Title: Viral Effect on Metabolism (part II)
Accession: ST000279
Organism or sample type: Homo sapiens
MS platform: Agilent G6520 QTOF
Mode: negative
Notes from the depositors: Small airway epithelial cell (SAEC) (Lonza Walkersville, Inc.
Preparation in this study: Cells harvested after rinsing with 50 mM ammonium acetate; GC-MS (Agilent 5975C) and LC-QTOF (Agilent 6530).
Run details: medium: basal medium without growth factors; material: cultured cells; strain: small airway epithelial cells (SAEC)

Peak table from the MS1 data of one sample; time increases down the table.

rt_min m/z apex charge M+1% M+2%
1.67 242.178 1.7e3 - - -
1.67 325.182 1.3e3 - - -
1.67 287.097 1.2e3 - - -
1.67 347.011 1.1e3 - - -
1.67 570.470 1.1e3 - - -
1.69 242.175 2.0e3 - - -
1.69 598.540 1.8e3 - - -
1.69 125.008 1.4e3 - - -
1.69 325.187 1.4e3 1 32 -
1.69 534.487 1.2e3 - - -
1.69 339.200 1.1e3 - - -
1.69 601.512 1.0e3 - - -
1.70 373.294 2.7e3 - - -
1.70 401.325 2.6e3 1 41 -
1.70 399.312 2.5e3 - - -
1.72 165.039 3.0e3 - - -
1.72 341.305 2.0e3 - - -
1.72 239.237 1.7e3 - - -
1.72 194.057 1.5e3 - - -
1.72 354.853 1.1e3 - - -
1.72 403.338 1.0e3 - - -
1.74 802.587 2.1e3 - - -
1.74 906.589 1.3e3 - - -
1.77 565.331 1.7e3 - - -
1.77 667.422 1.7e3 - - -
1.77 693.434 1.2e3 - - -
1.77 799.487 1.2e3 - - -
1.77 641.390 1.1e3 - - -
1.77 929.544 1.1e3 - - -
1.77 588.336 1.0e3 - - -
1.79 418.251 2.9e3 - - -
1.79 609.356 2.8e3 1 44 -
1.79 463.290 2.5e3 - - -
1.79 291.102 2.5e3 - - -
1.79 502.253 2.3e3 - - -
1.79 391.240 2.3e3 - - -
1.79 476.313 2.1e3 - - -
1.79 564.343 2.1e3 - - -
1.79 318.149 1.9e3 - - -
1.79 462.278 1.9e3 - - -
